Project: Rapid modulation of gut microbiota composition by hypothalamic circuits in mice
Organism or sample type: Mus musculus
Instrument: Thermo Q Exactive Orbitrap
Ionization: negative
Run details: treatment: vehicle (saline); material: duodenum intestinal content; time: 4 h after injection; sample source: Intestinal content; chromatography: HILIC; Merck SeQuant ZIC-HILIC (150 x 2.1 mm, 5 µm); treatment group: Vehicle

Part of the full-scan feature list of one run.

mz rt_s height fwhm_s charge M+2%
71.014 472 6.7e5 29 - -
571.289 472 4.4e5 19 - -
494.361 472 4.0e5 10 - -
166.995 472 2.6e5 62 - -
102.021 472 1.2e5 32 - -
160.063 472 7.2e4 55 - -
98.950 472 6.6e4 19 - -
124.016 472 6.2e4 45 - -
144.003 472 5.8e4 58 - -
207.052 476 3.1e5 52 - -
273.020 476 1.8e5 32 - -
218.966 476 1.2e5 58 - -
253.031 476 9.4e4 29 - -
193.036 476 8.1e4 62 - -
139.005 476 7.3e4 39 - -
69.009 476 6.7e4 29 - -
122.026 476 5.3e4 62 - -
135.031 479 7.7e5 16 - -
314.209 479 6.1e5 10 1 -
68.996 479 5.7e5 20 - -
190.929 479 3.2e5 26 - -
90.981 479 3.0e5 33 - -
256.059 479 2.9e5 13 - -
140.987 479 2.7e5 39 - -
317.641 479 2.1e5 20 - -
83.026 479 1.8e5 16 - -
133.011 479 1.5e5 10 - -
161.010 479 1.5e5 52 - -
146.940 479 1.1e5 26 - -
174.042 479 8.7e4 13 - -
196.055 479 8.5e4 13 - -
187.943 479 7.4e4 39 - -
375.276 479 6.5e4 10 - -
73.971 479 6.0e4 52 - -
144.031 479 5.2e4 23 - -
90.989 479 4.4e4 27 - -
106.024 479 3.5e4 20 - -
177.042 479 3.3e4 13 - -
220.083 482 5.6e5 23 - -
155.011 482 5.5e5 10 - -
119.036 482 3.8e5 23 - -
152.997 482 2.2e5 65 - -
510.330 482 1.5e5 13 - -
326.209 482 1.4e5 16 - -
164.052 482 7.9e4 13 - -
431.233 482 7.8e4 17 - -
269.088 482 7.1e4 23 - -
162.984 482 5.5e4 17 - -
82.947 482 5.1e4 13 - -
115.041 482 4.1e4 23 - -
156.068 482 3.5e4 30 - -
141.032 486 2.7e4 23 - -
150.024 489 8.9e4 26 - -
215.141 492 7.1e5 10 - -
385.246 492 4.2e5 14 1 -
348.193 492 1.2e5 20 - -
255.072 492 1.1e5 14 - -
148.045 492 1.7e4 20 - -
225.062 496 8.4e5 13 1 -
627.374 496 5.7e5 10 1 -
397.246 496 4.0e5 13 1 -
441.272 496 1.3e5 17 - -
514.324 496 1.1e5 13 - -
272.125 496 6.3e4 13 - -
143.036 496 5.4e4 27 - -
378.205 496 3.4e4 20 - -
144.104 499 2.5e5 23 - -
358.199 499 1.6e5 13 - -
173.096 499 9.9e4 13 - -
397.220 499 6.2e4 16 - -
429.272 499 5.9e4 26 - -
816.579 499 3.2e4 13 - -
213.125 502 3.1e5 19 - -
332.165 502 1.4e5 16 - -
343.209 502 6.7e4 13 - -
184.075 506 4.0e5 33 - -
492.313 506 2.9e5 13 - -
334.177 506 2.4e5 19 - -
186.073 506 1.4e5 29 - -
211.094 506 1.3e5 33 - -
238.130 506 1.1e5 16 - -
279.084 506 5.4e4 16 - -
74.025 506 5.2e4 16 - -
592.226 509 4.4e5 16 1 -
296.607 509 1.8e5 13 - -
266.088 512 8.2e5 16 1 -
427.257 512 8.1e5 13 - -
183.993 512 7.7e5 45 - -
209.067 512 7.3e5 13 1 -
383.230 512 5.7e5 16 1 -
262.129 512 5.6e5 13 - -
119.036 512 5.3e5 16 - -
68.996 512 5.1e5 29 - -
498.292 512 4.9e5 9 1 -
120.014 512 4.4e5 26 - -
237.026 512 3.9e5 13 - -
132.993 512 3.9e5 42 - -
248.114 512 3.8e5 26 - -
188.094 512 3.5e5 16 - -
415.256 512 3.5e5 13 1 -
344.219 512 3.4e5 26 - -
101.025 512 3.3e5 13 - -
99.010 512 3.3e5 16 - -
440.252 512 3.2e5 19 - -
220.083 512 3.0e5 19 - -
75.009 512 3.0e5 124 - -
231.135 512 3.0e5 9 - -
344.183 512 2.9e5 9 - -
528.283 512 2.4e5 9 - -
137.106 512 2.4e5 9 - -
486.293 512 2.3e5 16 1 -
461.241 512 2.1e5 9 - -
500.309 512 2.0e5 13 - -
166.995 512 1.9e5 49 - -
161.010 512 1.9e5 13 - -
362.176 512 1.8e5 13 - -
255.072 512 1.7e5 13 - -
111.010 512 1.7e5 16 - -
276.018 512 1.6e5 13 - -
182.013 512 1.5e5 13 - -
403.202 512 1.4e5 16 - -
217.120 512 1.3e5 19 - -
456.283 512 1.3e5 16 - -
629.353 512 1.2e5 29 - -
497.076 512 1.2e5 19 - -
138.021 512 8.7e4 32 - -
571.346 512 8.0e4 16 - -
138.032 512 6.3e4 35 - -
144.993 512 5.7e4 39 - -
202.109 512 5.6e4 23 - -
159.067 512 5.3e4 42 - -
162.984 512 5.2e4 26 - -
313.098 512 3.0e4 46 - -
173.058 512 3.0e4 52 - -
235.109 515 7.9e5 16 - -
322.154 515 7.2e5 10 - -
140.987 515 4.9e5 22 - -
358.199 515 4.5e5 13 - -
71.014 515 4.3e5 45 - -
272.062 515 4.0e5 10 - -
82.955 515 3.9e5 19 - -
227.141 515 3.5e5 19 - -
145.015 515 3.4e5 16 - -
512.269 515 3.3e5 19 1 -
191.021 515 2.8e5 13 - -
451.233 515 2.2e5 16 - -
324.151 515 1.9e5 10 - -
475.217 515 1.9e5 9 - -
135.972 515 1.9e5 13 - -
66.010 515 1.8e5 19 - -
152.988 515 1.7e5 19 - -
182.981 515 1.7e5 39 - -
298.106 515 1.6e5 10 - -
84.952 515 1.5e5 13 - -
454.267 515 9.7e4 13 - -
128.019 515 7.9e4 29 - -
183.005 515 7.1e4 49 - -
85.030 515 6.2e4 13 - -
84.010 515 6.2e4 32 - -
72.993 515 6.2e4 36 - -
177.035 515 6.0e4 22 - -
205.036 515 6.0e4 19 - -
327.233 515 5.3e4 72 - -
178.978 515 4.4e4 19 - -
127.005 515 3.8e4 26 - -
183.057 515 3.4e4 19 - -
224.024 518 8.4e5 13 - -
296.617 518 6.7e5 13 - -
400.165 518 3.7e5 13 - -
464.237 518 2.1e5 13 - -
133.010 518 2.1e5 19 - -
83.026 518 1.3e5 36 - -
229.004 518 1.2e5 32 - -
232.932 518 9.7e4 13 - -
131.073 518 9.0e4 48 - -
124.009 518 8.9e4 13 - -
98.950 518 8.7e4 36 - -
273.020 518 8.6e4 22 - -
313.239 518 5.5e4 39 - -
91.020 518 5.0e4 26 - -
116.008 518 4.8e4 23 - -
139.005 518 4.7e4 26 - -
140.036 518 4.7e4 22 - -
125.001 518 4.6e4 19 - -
182.923 518 3.4e4 22 - -
73.971 518 3.3e4 22 - -
124.042 518 2.9e4 49 - -
468.283 522 3.4e5 19 - -
190.929 522 2.7e5 22 - -
443.251 522 1.8e5 22 - -
190.109 522 1.7e5 16 - -
391.199 522 1.6e5 16 - -
442.267 522 1.5e5 19 - -
239.099 522 1.3e5 16 - -
298.177 522 1.2e5 20 - -
293.151 522 1.2e5 13 - -
320.162 522 7.7e4 22 - -
146.940 522 7.7e4 22 - -
447.228 522 6.6e4 13 - -
128.961 522 5.9e4 26 - -
156.006 522 5.3e4 20 - -
453.305 522 5.2e4 42 - -
82.947 522 3.9e4 22 - -
158.058 522 3.9e4 26 - -
163.041 522 3.6e4 26 - -
437.217 525 8.7e5 23 1 29
401.241 525 8.2e5 22 1 -
366.181 525 7.3e5 13 1 31
316.188 525 5.9e5 13 - -
343.199 525 4.5e5 13 - -
352.165 525 3.8e5 16 - -
91.028 525 3.2e5 29 - -
237.101 525 3.1e5 16 - -
354.126 525 2.5e5 16 - -
124.016 525 1.9e5 13 - -
182.983 525 1.8e5 32 - -
182.998 525 1.7e5 48 - -
150.999 525 1.5e5 42 - -
229.006 525 1.2e5 39 - -
117.057 525 5.1e4 39 - -
90.981 528 2.2e5 20 - -
612.332 531 4.7e5 10 - -
271.085 531 3.8e5 20 1 -
393.191 531 2.8e5 23 - -
233.097 531 2.8e5 20 - -
755.434 531 2.3e5 13 - -
449.217 531 2.1e5 13 - -
413.241 531 1.4e5 20 - -
395.189 531 8.9e4 29 - -
109.042 531 5.1e4 32 - -
181.073 535 5.7e5 13 - -
423.202 535 4.4e5 13 - -
387.225 535 3.9e5 13 - -
602.302 535 3.0e5 13 - -
192.034 535 2.9e5 29 - -
244.119 535 2.5e5 16 - -
425.163 535 2.3e5 10 - -
245.007 535 2.3e5 16 - -
389.187 535 2.2e5 10 - -
174.047 535 2.1e5 16 - -
220.049 535 1.9e5 20 - -
453.212 535 1.8e5 13 - -
508.254 535 1.8e5 13 - -
176.044 535 1.3e5 20 - -
472.277 535 1.3e5 13 - -
80.972 535 1.3e5 26 - -
425.199 535 1.3e5 16 - -
304.134 535 1.2e5 10 - -
187.862 535 1.1e5 16 - -
261.025 535 9.8e4 55 - -
212.999 535 9.1e4 26 - -
145.063 535 8.1e4 39 - -
204.031 535 5.3e4 23 - -
455.174 535 4.3e4 39 - -
267.112 538 5.1e5 16 - -
308.138 538 4.4e5 23 1 -
344.183 538 4.3e5 13 - -
272.161 538 4.1e5 26 - -
295.609 538 3.2e5 13 - -
91.028 538 2.7e5 13 - -
245.984 538 2.3e5 20 - -
552.283 538 1.6e5 16 - -
429.236 538 1.5e5 26 - -
194.014 538 1.0e5 16 - -
280.086 538 7.5e4 16 - -
375.171 538 6.8e4 16 - -
465.213 538 5.5e4 13 - -
566.347 541 7.8e5 13 - -
68.996 541 4.0e5 20 - -
467.228 541 3.3e5 20 - -
431.251 541 3.3e5 16 - -
134.896 541 2.2e5 39 - -
188.094 541 2.0e5 23 - -
657.327 541 1.3e5 16 - -
421.209 541 6.4e4 16 - -
136.893 541 5.9e4 36 - -
125.930 541 5.2e4 65 - -
428.251 544 1.7e5 20 - -
286.088 544 1.5e5 13 - -
528.285 548 6.8e5 13 - -
248.114 548 5.6e5 16 - -
217.120 548 5.6e5 10 - -
284.091 548 5.2e5 16 - -
384.137 548 5.1e5 13 - -
348.160 548 5.0e5 10 - -
288.975 548 3.3e5 16 - -
301.096 548 2.8e5 13 - -
404.150 548 2.4e5 13 - -
381.214 548 1.3e5 16 - -
218.104 548 1.0e5 23 - -
458.262 548 8.8e4 26 - -
91.991 548 7.0e4 36 - -
494.239 548 6.8e4 23 - -
187.073 548 6.3e4 32 - -
190.035 551 4.5e5 10 - -
154.059 551 4.4e5 13 - -
275.054 551 4.1e5 22 - -
74.940 551 4.1e5 10 - -
338.149 551 3.3e5 13 - -
248.044 551 2.1e5 19 - -
500.272 551 2.1e5 13 - -
228.011 551 1.7e5 16 - -
185.094 551 1.6e5 16 - -
162.833 551 1.3e5 45 - -
80.956 551 1.0e5 23 - -
230.007 551 1.0e5 29 - -
190.019 551 8.5e4 61 - -
284.162 551 7.7e4 32 - -
295.130 551 7.3e4 13 - -
389.247 551 6.7e4 45 - -
175.015 551 4.9e4 45 - -
190.042 554 5.5e5 13 - -
250.976 554 4.4e5 13 - -
80.977 554 3.5e5 19 - -
192.039 554 3.1e5 13 - -
127.945 554 2.3e5 10 - -
80.979 554 1.5e5 22 - -
407.990 554 1.2e5 13 - -
211.932 554 1.2e5 13 - -
159.846 554 9.1e4 19 - -
80.995 554 8.5e4 19 - -
792.534 554 6.2e4 29 - -
248.979 557 7.0e5 13 - -
108.921 557 5.5e5 13 - -
106.924 557 5.5e5 13 - -
301.983 557 4.8e5 13 - -
462.990 557 4.7e5 13 - -
303.980 557 4.5e5 13 - -
246.982 557 4.0e5 13 - -
91.967 557 3.9e5 13 - -
460.992 557 3.5e5 10 - -
199.971 557 3.4e5 13 - -
464.986 557 3.2e5 13 - -
299.986 557 2.6e5 13 - -
354.986 557 2.0e5 19 - -
110.918 557 1.8e5 13 - -
92.929 557 1.6e5 32 - -
466.984 557 1.3e5 13 - -
327.486 557 1.2e5 13 - -
84.977 557 1.2e5 19 - -
317.065 560 3.6e5 13 - -
153.870 560 1.6e5 26 - -
94.926 560 1.4e5 29 - -
219.969 560 8.0e4 38 - -
202.953 560 5.7e4 35 - -
369.215 560 4.4e4 19 - -
218.067 564 4.2e5 16 - -
338.149 564 3.4e5 22 - -
354.162 564 3.1e5 10 - -
209.061 564 2.9e5 13 - -
160.836 564 2.6e5 16 - -
223.900 564 2.4e5 35 - -
295.107 564 2.4e5 16 - -
168.982 564 2.2e5 25 - -
355.199 564 2.0e5 13 - -
453.212 564 1.8e5 16 - -
399.225 564 1.3e5 13 - -
84.010 564 9.2e4 42 - -
417.236 564 7.4e4 26 - -
126.021 564 5.5e4 55 - -
165.032 564 5.3e4 35 - -
221.903 567 8.2e5 32 - -
201.803 567 7.8e5 19 - -
209.067 567 7.2e5 16 - -
409.186 567 6.9e5 16 - -
258.109 567 6.4e5 16 - -
269.125 567 5.0e5 10 - -
71.014 567 4.9e5 16 - -
223.086 567 3.6e5 19 - -
193.816 567 3.6e5 19 - -
302.172 567 3.2e5 45 1 -
228.000 567 3.1e5 35 - -
174.013 567 3.0e5 58 - -
211.002 567 3.0e5 32 - -
136.864 567 2.8e5 99 - -
83.026 567 1.8e5 42 - -
132.956 567 1.7e5 16 - -
340.146 567 1.5e5 42 - -
225.083 567 1.4e5 16 - -
207.837 567 1.3e5 19 - -
205.840 567 1.3e5 32 - -
177.914 567 1.0e5 38 - -
96.971 567 1.0e5 54 - -
91.012 567 9.5e4 13 - -
178.978 567 6.4e4 86 - -
82.947 567 6.1e4 76 - -
149.999 567 5.6e4 54 - -
127.005 567 5.5e4 76 - -
115.002 567 5.3e4 16 - -
180.060 567 4.4e4 22 - -
411.148 570 6.7e5 13 - -
272.062 570 4.9e5 16 - -
375.171 570 4.8e5 13 - -
302.055 570 2.9e5 13 - -
411.183 570 2.4e5 10 - -
219.846 570 2.4e5 16 - -
256.822 570 2.4e5 29 - -
169.052 570 2.3e5 45 - -
228.999 570 2.2e5 32 - -
210.984 570 2.1e5 32 - -
